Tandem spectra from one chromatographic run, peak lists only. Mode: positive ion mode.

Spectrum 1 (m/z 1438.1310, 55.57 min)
Major, >50%: 718.6484, 719.6254 | Moderate, 10-50%: 720.6134, 732.6469, 733.6234 | Minor, <10%: 734.6381, 901.6902, 902.6683, 1378.0632

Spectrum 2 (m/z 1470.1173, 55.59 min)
Major, >50%: 734.6577, 735.6427 | Moderate, 10-50%: 736.6211, 748.6434, 749.6421 | Minor, <10%: 750.6643, 917.7086, 918.8024, 1410.2213

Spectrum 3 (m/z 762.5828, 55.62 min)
Major, >50%: 184.0093 | Moderate, 10-50%: 185.0112, 185.9992

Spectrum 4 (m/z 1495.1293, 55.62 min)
Major, >50%: 734.6567, 760.6368 | Moderate, 10-50%: 735.6367, 748.6788, 761.6073, 774.6252 | Minor, <10%: 749.6592, 775.7104, 917.6967, 943.6661, 944.7649, 1435.1252, 1436.2158

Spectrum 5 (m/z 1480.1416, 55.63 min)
Major, >50%: 718.5825, 719.5935, 760.7209, 761.6124 | Moderate, 10-50%: 720.6149, 733.5964, 734.6157, 735.6113, 744.6054, 745.5968, 746.5975, 762.6157, 774.6544, 775.6219, 944.7612 | Minor, <10%: 732.6697, 736.6423, 748.6489, 749.6224, 758.5867, 759.8103, 776.6170, 902.6765, 917.6420, 918.7351, 943.6295, 945.7946, 1420.1895, 1421.1091

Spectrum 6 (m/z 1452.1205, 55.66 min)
Major, >50%: 718.5720, 734.5731 | Moderate, 10-50%: 748.6080, 917.6670 | Minor, <10%: 692.5749, 719.6806, 732.6023, 735.6749, 760.7130, 901.6644, 1393.1522

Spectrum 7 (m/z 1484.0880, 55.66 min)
Major, >50%: 718.6421, 742.6588, 760.6391, 766.6458, 768.6382 | Moderate, 10-50%: 716.5068, 720.7288, 721.6011, 732.6610, 756.6897, 1425.1482 | Minor, <10%: 692.6660, 717.5483, 720.0125, 722.6056, 730.6202, 735.7823, 736.9106, 737.6344, 743.4908, 746.7284, 748.0377, 748.6411, 749.5460, 761.7246, 762.8132, 763.8345, 764.7476, 780.7114, 782.6066, 792.6986, 794.7557, 899.4956, 925.5973, 948.6937, 951.6119

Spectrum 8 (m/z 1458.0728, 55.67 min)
Major, >50%: 691.6398, 717.7819, 735.8104, 742.7476 | Moderate, 10-50%: 681.6345, 692.7802, 693.6157, 704.7357, 705.5754, 716.6851, 734.9439, 740.8256, 741.6744, 764.8530, 768.9573, 782.6993, 925.8228, 926.7572, 952.0541, 1441.0638 | Minor, <10%: 476.2609, 502.5271, 690.6059, 719.6937, 720.7185, 733.6959, 744.0319, 757.7648, 766.7368, 767.7097, 769.5975, 802.7610, 827.7448, 884.7689, 924.7804, 1400.1697

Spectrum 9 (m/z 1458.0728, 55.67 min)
Major, >50%: 716.6149, 738.6525, 740.5646, 742.6924 | Moderate, 10-50%: 483.4665, 681.5099, 690.7206, 692.5511, 697.2675, 699.6111, 719.5034, 720.7242, 721.7150, 730.6580, 734.6984, 735.6513, 736.8405, 737.7842, 756.8723, 769.0759, 777.7536, 782.4457, 918.7892, 925.5398, 1398.0381, 1399.1129 | Minor, <10%: 361.0849, 384.8723, 750.6584, 868.9490, 1339.1887, 1431.5737

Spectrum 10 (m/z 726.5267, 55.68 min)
Major, >50%: 364.3633, 365.3096, 707.4807 | Moderate, 10-50%: 267.2817, 293.2755, 361.4337, 486.4362, 626.6061, 627.5608, 629.5621, 708.7496 | Minor, <10%: 245.7435, 321.7628, 330.2701, 363.1571, 440.0909

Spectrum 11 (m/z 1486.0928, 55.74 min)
Major, >50%: 718.6227, 768.6954 | Moderate, 10-50%: 732.7408, 742.7297, 744.7097, 760.6465, 761.6938, 762.7454, 782.6769, 951.7174, 1427.3397 | Minor, <10%: 692.6475, 717.6175, 719.9500, 741.5908, 743.7192, 756.6296, 758.7104, 769.5977, 794.6199, 901.7404, 925.8314, 927.8810

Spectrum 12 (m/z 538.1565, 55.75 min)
Major, >50%: 521.1333 | Moderate, 10-50%: 283.0351, 505.1085 | Minor, <10%: 281.0199, 281.9888, 520.2505

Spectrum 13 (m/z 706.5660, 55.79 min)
Major, >50%: 266.2391 | Moderate, 10-50%: 183.9811 | Minor, <10%: 268.3263, 402.3577, 420.2583, 561.5322, 583.6409, 663.4669

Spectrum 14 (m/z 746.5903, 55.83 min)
Major, >50%: 184.0138 | Moderate, 10-50%: 185.0246, 703.5475 | Minor, <10%: 186.1036, 386.3713, 605.6395, 704.6665

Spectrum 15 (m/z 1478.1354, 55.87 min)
Major, >50%: 718.6399, 760.6512 | Moderate, 10-50%: 732.5588, 744.6536, 774.6298 | Minor, <10%: 717.6814, 734.6010, 758.7389, 761.5925, 901.7878, 943.7678, 1419.2137

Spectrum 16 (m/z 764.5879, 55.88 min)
Major, >50%: 184.0713 | Moderate, 10-50%: 185.0748, 186.0754, 187.0790 | Minor, <10%: 124.9987

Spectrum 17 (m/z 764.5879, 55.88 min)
Major, >50%: 183.9940, 185.0431 | Moderate, 10-50%: 185.9869, 186.9911, 705.6218 | Minor, <10%: 166.1926, 188.0863, 404.3445, 478.2982, 497.2354, 498.6964, 499.4035, 506.3251, 579.6986, 624.2673, 666.5486, 667.8025, 746.8317

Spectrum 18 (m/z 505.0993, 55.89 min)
Major, >50%: 149.0429 | Moderate, 10-50%: 124.9985, 150.0414, 151.0399, 163.0142, 167.0527, 221.0802, 281.0475, 283.0446, 299.0598, 300.0576, 301.0558, 344.9707, 346.9697 | Minor, <10%: 129.8840, 192.8517, 328.9601, 345.9744, 361.0251, 419.9201, 445.2678, 446.2668

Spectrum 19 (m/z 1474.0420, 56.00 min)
Major, >50%: 716.6633, 760.7309 | Moderate, 10-50%: 706.7169, 730.6941, 731.6547, 744.8340, 745.8090, 769.8040, 774.7261 | Minor, <10%: 480.4636, 690.6389, 706.0214, 707.7028, 718.6146, 732.7219, 734.6121, 742.7406, 750.5551, 751.5726, 758.7387, 759.6675, 768.7253, 770.7589, 782.7916, 784.8497, 801.7350, 943.7988, 1293.4257, 1416.6257, 1417.3337

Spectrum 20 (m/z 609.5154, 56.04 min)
Major, >50%: 279.2468 | Moderate, 10-50%: 269.2167, 285.1816, 287.2449, 305.3332, 517.5383, 591.6525 | Minor, <10%: 128.0481, 161.1608, 171.1239, 185.1319, 187.1671, 197.1350, 199.2189, 201.1294, 203.1162, 211.1858, 213.2147, 225.2668, 229.2204, 267.1409, 281.0066, 293.2570, 303.2910, 311.2685, 313.3576, 367.4084, 409.3646, 411.4583, 419.4965, 421.4723, 445.4343, 475.4359, 535.5131, 553.4706, 573.6007

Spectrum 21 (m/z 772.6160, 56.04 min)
Major, >50%: 184.0289, 729.5457 | Moderate, 10-50%: 631.6493 | Minor, <10%: 185.0255, 185.9982, 412.3319, 504.3590, 507.1432, 609.7798, 644.4500, 649.7741

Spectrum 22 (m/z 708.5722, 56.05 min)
Major, >50%: 184.0712 | Moderate, 10-50%: 185.0747, 186.0754 | Minor, <10%: 266.2809, 267.2845

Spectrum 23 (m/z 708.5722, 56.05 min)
Major, >50%: 562.4520, 584.5153 | Moderate, 10-50%: 184.0173, 348.7615, 409.1538, 493.4342, 533.6478, 563.7524, 662.5831, 695.2689 | Minor, <10%: 186.1095, 190.1147, 365.3622, 421.4311

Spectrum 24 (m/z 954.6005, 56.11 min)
Major, >50%: 614.9189, 771.7333 | Moderate, 10-50%: 262.2170, 464.3239, 613.0504, 630.8130, 638.1545 | Minor, <10%: 306.7794, 701.9456, 772.8405, 785.5188

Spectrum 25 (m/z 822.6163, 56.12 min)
Major, >50%: 639.6500, 763.4939 | Moderate, 10-50%: 184.1015, 507.2304, 510.5548, 566.5194, 638.9955, 797.2266 | Minor, <10%: 246.7563, 528.1698, 765.5831

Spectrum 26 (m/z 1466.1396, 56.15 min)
Major, >50%: 706.6629, 760.6687 | Moderate, 10-50%: 720.7526, 761.6654, 774.7022, 1407.2352 | Minor, <10%: 704.7613, 705.5739, 730.7494, 734.6750, 744.6613, 746.9744, 762.6903, 775.8931, 904.5446, 943.6732

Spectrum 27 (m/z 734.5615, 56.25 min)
Major, >50%: 184.0184 | Moderate, 10-50%: 185.0531 | Minor, <10%: 266.3054, 292.3090, 293.3375, 479.5520, 610.5833

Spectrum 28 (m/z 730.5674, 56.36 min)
Major, >50%: 607.6708 | Moderate, 10-50%: 183.9675, 464.2687, 585.5321, 586.3685 | Minor, <10%: 526.8453

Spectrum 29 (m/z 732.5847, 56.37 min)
Major, >50%: 184.0856, 608.5735, 609.5068 | Moderate, 10-50%: 266.1686, 587.6898, 607.5168 | Minor, <10%: 292.3511, 492.5974, 549.4974, 586.6059, 714.5328

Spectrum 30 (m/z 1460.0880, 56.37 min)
Major, >50%: 184.0710 | Moderate, 10-50%: 308.0615, 1297.9100 | Minor, <10%: 95.0047, 142.1312, 188.0194, 193.8555, 297.9398, 336.1669, 348.8182, 445.9090, 559.7437, 588.4785, 666.4278, 694.7749, 760.8591, 791.7501, 905.2423, 1185.1565, 1396.1525

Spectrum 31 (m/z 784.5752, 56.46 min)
Major, >50%: 725.5127 | Moderate, 10-50%: 486.9632, 527.4595, 601.5587, 660.4614, 723.6740, 726.7776, 764.2861, 771.2566 | Minor, <10%: 183.9840, 501.4997, 564.5170

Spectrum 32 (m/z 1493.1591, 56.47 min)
Major, >50%: 706.7511, 707.6787, 732.5854, 733.7109, 734.7927, 786.6741 | Moderate, 10-50%: 748.6848, 760.7064, 761.6718, 775.7037, 787.7277, 788.5735, 800.7814, 801.6608, 885.5918, 943.6825, 945.0513, 969.7483, 970.7164 | Minor, <10%: 720.5095, 726.1924, 759.4648, 762.5270, 774.5160, 776.8228, 818.9044, 1143.4260, 1310.5195, 1408.2245, 1433.9911

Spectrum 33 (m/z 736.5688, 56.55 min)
Major, >50%: 183.9998, 612.5165 | Moderate, 10-50%: 161.2075, 185.0812, 468.2833, 523.5240, 526.8613, 591.0750, 610.7244, 613.7271, 647.9783, 648.7097, 685.7721 | Minor, <10%: 201.7955, 271.8425, 350.0568, 433.8811, 513.5985, 554.5271, 651.4448, 705.3861

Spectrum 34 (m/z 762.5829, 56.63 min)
Major, >50%: 184.0153 | Moderate, 10-50%: 184.9999, 186.0169, 378.2784, 385.2455 | Minor, <10%: 577.5822, 744.5925

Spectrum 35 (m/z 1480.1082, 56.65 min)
Major, >50%: 718.6565, 719.6488, 760.6517, 761.6608 | Moderate, 10-50%: 692.6255, 693.6371, 720.6330, 732.6464, 733.6390, 734.7012, 762.7468, 774.7366, 775.6958, 786.6748, 787.7139, 943.8394, 1420.0824 | Minor, <10%: 694.6174, 706.6682, 707.6875, 717.9578, 735.8700, 744.6924, 745.6589, 747.8225, 748.6525, 776.7216, 788.6882, 800.5861, 801.8020, 876.7118, 902.5903, 944.9038, 945.9371, 971.6631, 1421.2758

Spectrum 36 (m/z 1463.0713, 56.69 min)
Major, >50%: 718.6411, 730.6555, 732.5029, 744.5438 | Moderate, 10-50%: 692.5759, 719.5339, 733.7177, 745.4198, 746.4938, 758.7726, 770.9039, 771.8203, 928.8845, 1280.5085, 1294.4132, 1403.2571, 1410.1768 | Minor, <10%: 494.0533, 577.6897, 651.3511, 737.6594, 760.6211, 872.4304, 900.6283, 985.3204, 1057.0061, 1084.8982, 1105.6725, 1142.0845, 1169.6908, 1232.2589, 1272.1787, 1322.6100, 1455.6102

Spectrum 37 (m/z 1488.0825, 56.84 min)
Major, >50%: 603.6385, 744.6924, 770.6736 | Moderate, 10-50%: 718.7559, 746.5912 | Minor, <10%: 574.3379, 732.6022, 745.7004, 756.7236, 768.6313, 784.6530, 841.8597, 927.6565, 955.6980, 1264.2275, 1283.4103

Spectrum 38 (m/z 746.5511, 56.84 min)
Major, >50%: 184.0713 | Moderate, 10-50%: 185.0749, 605.5342 | Minor, <10%: 124.9986, 186.0755

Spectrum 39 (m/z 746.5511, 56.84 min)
Major, >50%: 605.5730 | Moderate, 10-50%: 184.0097, 604.6527 | Minor, <10%: 603.5644, 606.2174

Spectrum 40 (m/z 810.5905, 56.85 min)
Major, >50%: 184.1088, 751.6320 | Moderate, 10-50%: 524.3729, 630.8304, 750.7982 | Minor, <10%: 158.1641, 275.3004, 372.0208, 539.2847, 598.2498, 618.8516, 626.7855, 648.8904, 686.4774

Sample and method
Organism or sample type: Homo sapiens
Mass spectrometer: LTQ Orbitrap Velos
Material: cultured lung cells, lipid extract
Extract: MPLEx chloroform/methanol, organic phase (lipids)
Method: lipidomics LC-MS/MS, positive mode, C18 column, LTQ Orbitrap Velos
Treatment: pandemic H1N1 influenza virus (Cal04)
Time: 12 h
Strain: Calu-3
Data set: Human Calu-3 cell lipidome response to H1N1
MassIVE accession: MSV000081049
